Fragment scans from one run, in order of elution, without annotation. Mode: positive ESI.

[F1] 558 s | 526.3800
strong (above 20% of base peak): 104.1066,184.0729,185.0766,186.0773,283.2625,526.3768. medium (5-20%): 105.1098,199.1323,508.3661. weak (below 5%): 150.9113,190.0668,259.1106,297.1258,298.1285,341.6748,343.3131,449.2964.

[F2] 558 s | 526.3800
strong (above 20% of base peak): 507.4440,508.4060. medium (5-20%): 184.0770,185.0855,509.3882. weak (below 5%): 186.0883,199.1372,283.2550,506.4261.

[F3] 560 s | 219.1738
strong (above 20% of base peak): 159.0854,161.1731,173.1559,177.1528,191.1583,201.1674,203.2352. medium (5-20%): 107.1391,109.1071,123.0473,135.0843,175.2059,177.9943. weak (below 5%): 95.1153,97.1299,145.1812,151.1876,185.2323.

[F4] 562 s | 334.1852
strong (above 20% of base peak): 97.1020,101.0644,113.0860,115.1277,157.1154,169.1562,316.2481,317.1198. medium (5-20%): 109.0810,123.0927,125.0666,141.1373,149.1398,155.0982,167.1570,171.1906,204.1981,215.1824,220.1758,224.9428,229.2057,257.1714,272.2385,274.2039,275.2843,276.2722,288.2815,298.2888,299.1848. weak (below 5%): 95.0701,139.1449,153.1284,235.2757,289.1733,292.2024,326.2342.

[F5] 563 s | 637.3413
strong (above 20% of base peak): 353.1871,525.2226,581.2833,637.3409. medium (5-20%): 165.0309,241.0621,297.1245,525.1596,581.2014. weak (below 5%): 229.0981,239.0826,337.0221,355.2139,356.2191,393.0854,469.1557.

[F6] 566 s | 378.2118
strong (above 20% of base peak): 360.3178,361.2662,378.2128. medium (5-20%): 97.0090,99.0672,111.1126,112.9766,115.0285,141.1652,157.1474,248.2412,318.2759. weak (below 5%): 83.1040,114.0647,121.1489,125.1099,139.0854,159.1801,167.2048,171.0930,178.9382,195.2439,223.8301,231.1367,289.3548,290.2500,301.1830,311.1660,316.2867,319.2410,320.1401,322.1380,335.3171,342.2719,343.2564,359.3882.

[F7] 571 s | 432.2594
strong (above 20% of base peak): 415.3671,416.2405. medium (5-20%): 320.9371,345.0926,373.0953,375.2219,387.2843,397.2958,405.3909. weak (below 5%): 123.1066,165.1469,166.1255,167.0546,227.1328,247.1470,263.1018,265.1137,283.3068,289.1896,303.2253,305.1189,307.3455,313.1913,317.3046,319.2400,322.9338,333.2361,335.2249,359.2521,369.4255,371.4161,377.3160,382.2487,389.3686,391.2735,398.3423.

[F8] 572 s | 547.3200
strong (above 20% of base peak): 487.3124,528.7385,529.4840,530.3782. medium (5-20%): 345.1857,405.4275,417.2796,447.2877,459.3403,488.3469,489.4458,503.3521,511.5728,512.3723,538.6294. weak (below 5%): 123.1416,227.1640,269.1780,271.2647,289.1624,321.3643,327.2612,341.3560,353.3340,359.3047,393.4639,413.3286,419.3226,433.3840,445.4091,469.4727,471.4153,473.3948,493.5907,501.5112,515.4410.

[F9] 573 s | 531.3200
strong (above 20% of base peak): 471.2442,495.4106,513.3375,514.2977. medium (5-20%): 253.2103,283.3347,311.1579,313.2368,339.3105,341.3021,343.2480,345.2234,401.2183,415.3152,443.2859,457.3158,470.3419,473.3507,485.5114,487.2407,496.2986. weak (below 5%): 123.0552,137.0932,195.2032,211.0981,255.0259,273.1545,285.2605,359.2810,373.1930,383.3091,399.1889,403.2989,433.3099,453.4272,455.3579.

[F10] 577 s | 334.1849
strong (above 20% of base peak): 101.0551,109.0982,115.1503,171.1774,316.2171,317.0927. medium (5-20%): 98.9245,111.0516,113.0222,123.1284,125.0858,127.1330,141.1239,148.8492,157.0908,165.1388,167.1598,169.0709,203.9999,215.0680,271.1317,274.1526,298.2242,299.2380,306.3565. weak (below 5%): 81.0190,85.0555,129.0832,130.9906,137.0677,139.0286,187.0630,235.1773,267.2371,292.1996,319.2236.

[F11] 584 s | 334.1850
strong (above 20% of base peak): 101.1374,113.1047,115.1577,169.1388,171.1085,215.1275,316.2593,317.1942. medium (5-20%): 109.1195,111.0708,123.1328,125.1651,127.1182,131.0530,139.1491,141.1366,143.1091,149.1643,155.1928,157.1406,167.0829,187.2096,204.1532,243.1894,257.2292,267.1782,271.1355,274.2366,276.2247,288.2895,289.2822,299.2648,306.3711. weak (below 5%): 150.1511,203.0430,262.2130.

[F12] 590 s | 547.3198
strong (above 20% of base peak): 487.3002,528.6411,529.4742,530.3659. medium (5-20%): 309.2136,341.1466,417.2636,433.3141,447.3553,459.4305,473.3789,485.5450,488.3244,489.4038,501.5278,503.4042,511.4480,512.3837. weak (below 5%): 262.2525,305.1736,321.3017,343.0228,345.1873,361.3142,375.3824,387.4286,389.3786,401.2747,415.4452,419.1341,443.3223,469.3915,470.3765,471.3623,515.3556,538.2632.

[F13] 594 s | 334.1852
strong (above 20% of base peak): 97.0440,101.0889,113.1018,115.1434,157.1376,171.1963,274.1334,316.1735,317.1418. medium (5-20%): 99.0919,109.1364,123.0632,125.0726,131.1300,137.1523,139.1683,140.9585,149.0928,167.0455,169.1406,187.1393,189.1067,203.0777,215.1551,236.1818,243.1099,257.1073,299.2570,306.3736. weak (below 5%): 129.0319,200.1522,241.2012,249.3073,259.0995,276.2064,324.8924.

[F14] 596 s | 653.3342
strong (above 20% of base peak): 369.1998,447.1791,597.3192. weak (below 5%): 373.1959,391.1576,541.2587,596.6600,621.3455,635.4856,636.5360.

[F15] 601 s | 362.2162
strong (above 20% of base peak): 344.2433,345.1755,362.2211. medium (5-20%): 95.1304,97.0347,99.0682,101.0856,111.0619,113.1083,115.0613,123.0701,139.1154,141.1777,157.1225,181.0994,243.1048,302.2013,327.1518. weak (below 5%): 109.1408,127.0854,133.1655,166.9768,215.1714,227.1243,232.1971,262.1430,285.1786,288.9004,295.3323,301.3675,306.2166,317.0998,320.2684,326.3336,334.3687,343.3264.

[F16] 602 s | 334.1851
strong (above 20% of base peak): 113.1079,115.0719,157.1334,169.1671,171.0798,299.1356,316.2716,317.2234. medium (5-20%): 95.1190,123.0725,125.1522,131.0889,141.0621,149.0644,151.2000,153.1325,155.1487,167.0395,187.0645,204.2422,210.1215,215.2383,235.1967,241.0858,243.1526,246.2661,260.2365,267.2747,271.1570,274.2321,276.1649,290.1368. weak (below 5%): 179.2256,191.1756,220.2013,248.1492.

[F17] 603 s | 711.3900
strong (above 20% of base peak): 581.3123,653.3934,693.5247,711.3961. medium (5-20%): 295.1562,321.0090,323.0797,367.2404,369.2320,397.1989,465.1968,467.2891,565.1700,613.5661,623.4692,635.4335,651.4243,652.7421,692.6342,694.5088. weak (below 5%): 253.2322,309.1688,339.2183,355.0818,365.1942,383.2947,407.2851,439.2829,451.2681,525.2850,535.4847,537.0895,553.2717,607.2018,650.5455,675.4007.

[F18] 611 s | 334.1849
strong (above 20% of base peak): 101.0699,109.1466,111.1099,113.0505,115.0377,149.0874,215.2049,299.1732,316.2638,317.1821. medium (5-20%): 125.1459,127.1549,131.1360,134.0194,139.1690,141.0799,155.1507,167.1413,183.2070,193.0850,194.2259,203.2134,204.1825,220.1934,246.2214,257.0610,271.2880,274.1553,276.3195,288.2632,292.1428,298.3342. weak (below 5%): 223.1467,229.1817,243.1861,250.1662.

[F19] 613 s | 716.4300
strong (above 20% of base peak): 207.1183,410.1580,548.3286,604.2804,660.3792,698.7886,699.5705. medium (5-20%): 179.1384,184.1266,191.2048,285.2079,411.4457,466.1304,503.3177,508.2917,546.5106,547.6017,586.4188,642.5189,655.4951,656.4888,657.5186,658.5551,659.3217,663.5230,680.6750,681.6042,697.9064,708.1186. weak (below 5%): 151.0805,165.1179,425.9647,510.2045,612.3870,628.5444,639.5635.

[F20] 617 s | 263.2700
strong (above 20% of base peak): 132.1368,245.2173. weak (below 5%): 109.1462,123.0940,135.1411,146.1871,147.1570,151.1620,161.1577,163.1937,165.1456,167.2097,175.1595,177.2217,179.2303,203.1702,205.2274,217.2070,221.1891,227.1889,235.1967,246.1304.

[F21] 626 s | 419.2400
strong (above 20% of base peak): 363.1794,401.2803,402.2557. medium (5-20%): 263.1642,275.2275,277.3383,279.2602,289.2545,293.2385,305.2289,307.2871,317.3698,331.3325,345.2606,357.2948,359.2580,361.2675,373.3265,375.3693,383.3234,384.2092. weak (below 5%): 109.1108,111.0936,123.1521,163.1517,165.0863,181.0742,221.1950,227.1348,249.2387,265.3093,291.3379,319.3397,321.2743,377.4172,391.4579.

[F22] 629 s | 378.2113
strong (above 20% of base peak): 97.0712,99.0903,113.1122,157.1176,248.1311,318.1884,343.2772,360.1908,361.2776. medium (5-20%): 109.0393,123.0991,127.1375,137.1285,139.0681,141.1663,154.9832,165.1521,171.1836,173.1055,181.1602,195.2247,231.1156,247.2532,289.2806,290.2854,319.1598,320.2767,321.2668,337.1917. weak (below 5%): 121.1311,131.1260,193.0338,297.9955,315.3071,327.3105,333.3642.

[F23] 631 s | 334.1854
strong (above 20% of base peak): 97.0767,101.0831,115.0945,157.0869,167.1840,169.0926,171.1667,299.2292,316.2815,317.1724. medium (5-20%): 81.1169,99.0902,109.0959,111.1040,113.1388,123.0653,125.1263,141.1021,143.0532,149.1351,187.0260,203.9566,215.1323,225.1715,267.2008,274.2813,277.9944,288.3000,298.2947,306.2476. weak (below 5%): 133.0229,177.0879,189.1738,201.9537,253.2158,259.1039.

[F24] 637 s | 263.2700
strong (above 20% of base peak): 132.1187,245.1967. weak (below 5%): 105.0054,109.1006,123.1454,135.1375,137.1229,149.1767,151.0782,163.1928,165.1633,175.2267,179.0504,189.2030,203.1831,205.1811,217.1391,221.2192,227.2596,235.2281,246.1912.

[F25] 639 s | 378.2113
strong (above 20% of base peak): 99.1123,101.1389,115.1568,123.0556,157.1662,248.2477,318.2466,360.1888,361.2905. medium (5-20%): 85.0102,109.0610,111.1252,125.1218,138.9439,142.1562,143.1463,153.1055,155.1996,159.0716,171.1869,173.0798,177.0744,179.1006,191.0820,207.9590,231.1815,233.0981,247.1441,253.1705,287.2926,290.2141,320.2398,327.2922,332.3007,336.2441,343.3544.

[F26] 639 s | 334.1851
strong (above 20% of base peak): 316.3465,317.2464. medium (5-20%): 101.0639,109.0827,113.0559,115.0337,123.0751,149.1688,157.1064,167.2087,169.1752,171.1519,187.1342,204.2520,215.1912,299.2972. weak (below 5%): 111.1128,127.1039,130.9595,139.1304,141.1499,142.9940,155.1864,191.1807,192.1748,198.2312,224.2823,229.1753,252.2465,257.1894,264.0956,275.2591,278.2399,290.1176,298.2144,306.3824.

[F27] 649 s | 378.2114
strong (above 20% of base peak): 99.0959,111.0954,113.0537,115.1349,157.1459,248.1624,318.1951,343.2238,359.6714,360.2946,361.3152. medium (5-20%): 101.1240,109.1354,121.1640,123.1486,127.1208,131.0902,141.0822,142.0474,151.1234,155.0933,158.8127,177.1380,191.2425,195.0963,196.1478,231.2191,289.2449,290.2770,304.2923,319.2264,320.1894,327.1936,336.2969,342.3817,369.1759.

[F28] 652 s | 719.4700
strong (above 20% of base peak): 184.0730,191.1427,192.1461. medium (5-20%): 135.0803,136.0832,149.0954,193.1492. weak (below 5%): 113.0579,119.0856,122.1033,123.0417,133.0850,150.0994,163.1479,164.1509,169.8654,181.0821,185.0771,195.0997,209.1144,269.1371,270.1571,309.2790,318.6824,325.0805,607.2386.

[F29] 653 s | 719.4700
strong (above 20% of base peak): 702.4855. medium (5-20%): 645.3094,646.4283,701.4081. weak (below 5%): 184.0658,191.1024,192.2200,533.3589,534.3472,589.4026,590.4554,659.6202.

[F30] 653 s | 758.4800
strong (above 20% of base peak): 184.0729. medium (5-20%): 149.0442,221.0840,281.0510,299.0616,341.0175,355.0690,359.0287,415.0364,429.0915. weak (below 5%): 123.0409,133.0860,139.9471,147.0646,195.0992,209.7634,219.1752,225.0411,227.2659,283.2629,296.7160,309.2785,344.9669,348.2566,351.0814,399.6662,494.2145,576.0568,758.4868.

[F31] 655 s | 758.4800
strong (above 20% of base peak): 184.0412,281.0000,429.1063,503.0613,600.3999,628.4452,698.4708,723.5134,740.4449,741.5939. medium (5-20%): 298.9611,309.0216,341.0242,355.1229,415.3168,439.2914,485.4089,497.4735,504.2825,505.3478,540.2787,570.3958,586.4924,595.3252,627.3435,637.5253,664.4563,670.4509,673.2330,697.4363,699.5086,700.5887,701.4621,715.3038,742.8654,749.9802.

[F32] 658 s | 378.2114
strong (above 20% of base peak): 95.0769,97.1210,99.0461,101.0126,113.0010,115.1183,123.0786,140.9930,157.0443,248.1339,318.1044,360.3009,361.2659. medium (5-20%): 121.1417,125.0435,139.0477,142.0080,151.0924,181.2083,193.1690,195.1434,196.2509,231.1947,278.3147,287.1674,290.2775,301.1682,315.1666,319.3963,320.2824,327.1875,334.3383,336.3416,342.2209,343.2198,363.2549.

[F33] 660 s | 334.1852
strong (above 20% of base peak): 97.1306,316.3242,317.2809. medium (5-20%): 113.1120,115.0947,123.1351,125.0546,127.1351,137.1266,139.0994,157.1140,167.1102,169.1908,171.2128,187.1917,204.2192,215.1646,274.2679,292.2902,299.2285. weak (below 5%): 155.1961,173.0056,175.1345,177.2278,196.2300,205.2477,209.1458,226.2043,241.2408,243.2769,246.1452,253.2403,290.2805,298.2390,302.2227,325.7525.

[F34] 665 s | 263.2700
strong (above 20% of base peak): 132.1046,245.1790. weak (below 5%): 109.1435,123.1408,135.1484,146.1103,149.1727,151.1641,153.0976,163.1884,165.0914,167.1835,175.1665,189.1747,203.1762,205.1360,217.1993,219.1799,221.2122,227.1868,235.2396,246.2226.

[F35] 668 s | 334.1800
strong (above 20% of base peak): 113.0978,115.1399,157.1388,169.1415,171.0863,316.2201,317.1691. medium (5-20%): 95.0624,97.1261,99.0108,109.1209,111.0614,123.1469,124.9945,130.8524,141.1203,149.0531,155.1039,167.0539,189.0568,202.2129,204.2006,215.2214,233.1343,257.2346,267.1509,271.2938,274.2218,276.2147,289.2625,292.3102,298.3324,299.2074. weak (below 5%): 185.1313,203.1400,243.1711.

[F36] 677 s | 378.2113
strong (above 20% of base peak): 97.0631,99.0930,101.0503,113.1086,115.1294,157.1054,248.1406,318.1907,343.2515,360.2984,361.2677. medium (5-20%): 85.1218,95.1265,131.1632,137.1671,142.1468,153.1546,159.1682,165.1983,169.1648,177.1804,181.1512,227.1580,231.2167,250.2513,278.2978,287.2589,301.3345,311.2949,315.3008,320.3088,332.4076,334.2264,336.2278,342.2614,359.2823.

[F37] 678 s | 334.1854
strong (above 20% of base peak): 97.1259,113.1255,115.1572,169.1495,171.1432,316.3274,317.1742. medium (5-20%): 99.1142,101.1400,109.1379,111.1281,125.1176,131.0738,141.0788,149.1006,155.1634,157.0716,167.1689,187.1317,204.1640,215.1521,258.1261,260.1984,274.2776,288.2144,290.2165,298.2301,299.1445. weak (below 5%): 99.9770,151.1709,161.1697,180.0353,189.1855,229.0094,276.1665,292.2334.

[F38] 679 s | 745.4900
strong (above 20% of base peak): 184.0731,219.1740. medium (5-20%): 123.0412,133.0852,137.0575,181.0826,195.0995,253.1063,255.1208,269.1385. weak (below 5%): 95.8822,133.1490,169.1756,193.0834,197.0786,211.0940,217.9819,221.1132,235.1312,331.7149,386.9159,557.3348,640.4798.

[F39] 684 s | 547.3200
strong (above 20% of base peak): 417.3319,487.2645,528.6011,529.4857,530.3687. medium (5-20%): 255.2936,343.3302,447.1815,459.3808,471.3837,473.3638,485.4570,489.3782,501.5229,502.7947,503.4444,511.3370,512.3624,517.1524. weak (below 5%): 227.1433,267.2642,279.2178,313.2430,321.3296,375.3743,387.2770,389.3228,401.2344,403.3106,405.3372,415.3965,443.3619,470.2828,505.3968,515.3304,538.9814.

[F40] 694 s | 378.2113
strong (above 20% of base peak): 99.0610,101.1248,111.0655,113.1131,115.0950,123.1152,137.0667,157.0401,248.1461,343.1606,360.3535,361.2076. medium (5-20%): 83.0691,95.1118,107.1444,109.1254,121.0522,138.1169,139.1086,141.1021,142.0587,155.0432,180.1375,193.1356,195.1790,215.1261,243.2292,278.2083,280.1802,289.2539,290.2893,315.2152,318.3529,320.2760,332.4086,359.3986.

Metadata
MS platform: LTQ Velos ETD
Study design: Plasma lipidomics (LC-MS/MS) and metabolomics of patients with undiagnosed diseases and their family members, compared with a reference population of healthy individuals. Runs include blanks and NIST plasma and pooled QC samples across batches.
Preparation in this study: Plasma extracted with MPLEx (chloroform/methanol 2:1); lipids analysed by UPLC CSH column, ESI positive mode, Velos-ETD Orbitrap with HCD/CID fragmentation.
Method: LC-MS/MS lipidomics, positive mode
Run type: pooled QC
Title: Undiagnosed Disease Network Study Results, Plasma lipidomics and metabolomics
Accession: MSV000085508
